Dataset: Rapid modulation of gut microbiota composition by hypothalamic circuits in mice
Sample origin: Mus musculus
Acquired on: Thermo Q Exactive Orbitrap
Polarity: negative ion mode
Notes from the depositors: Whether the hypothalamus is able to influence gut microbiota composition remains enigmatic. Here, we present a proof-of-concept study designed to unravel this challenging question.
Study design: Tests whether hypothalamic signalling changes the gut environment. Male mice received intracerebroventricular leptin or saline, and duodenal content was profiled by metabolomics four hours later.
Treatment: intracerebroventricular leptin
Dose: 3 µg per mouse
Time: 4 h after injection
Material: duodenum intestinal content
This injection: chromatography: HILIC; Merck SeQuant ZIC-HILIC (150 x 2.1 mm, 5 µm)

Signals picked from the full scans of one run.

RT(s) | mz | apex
544 | 431.2514 | 4.9e5
544 | 467.2277 | 4.6e5
544 | 464.2280 | 4.0e5
544 | 386.1334 | 3.6e5
544 | 558.2990 | 3.2e5
544 | 80.9728 | 2.7e5
544 | 458.2618 | 2.0e5
544 | 134.8959 | 1.8e5
544 | 494.2387 | 1.8e5
544 | 310.1352 | 1.6e5
544 | 156.0677 | 5.6e4
547 | 528.2851 | 9.4e5
547 | 265.1192 | 8.4e5
547 | 484.2774 | 7.6e5
547 | 272.1614 | 4.5e5
547 | 338.1489 | 3.5e5
547 | 480.3049 | 3.0e5
547 | 301.0963 | 3.0e5
547 | 217.1199 | 2.5e5
547 | 288.9752 | 2.4e5
547 | 91.9904 | 2.0e5
547 | 381.2146 | 1.9e5
547 | 472.2413 | 1.7e5
547 | 552.2846 | 1.6e5
547 | 226.0127 | 7.8e4
547 | 417.1913 | 5.2e4
551 | 154.0588 | 5.0e5
551 | 227.0779 | 4.0e5
551 | 190.0351 | 3.7e5
551 | 225.0082 | 2.8e5
551 | 502.2695 | 2.7e5
551 | 302.1723 | 2.7e5
551 | 365.1602 | 2.6e5
551 | 244.0674 | 2.5e5
551 | 329.1828 | 2.4e5
551 | 401.2043 | 2.3e5
551 | 350.1097 | 1.8e5
551 | 277.0507 | 1.7e5
551 | 284.1615 | 1.7e5
551 | 137.9879 | 1.4e5
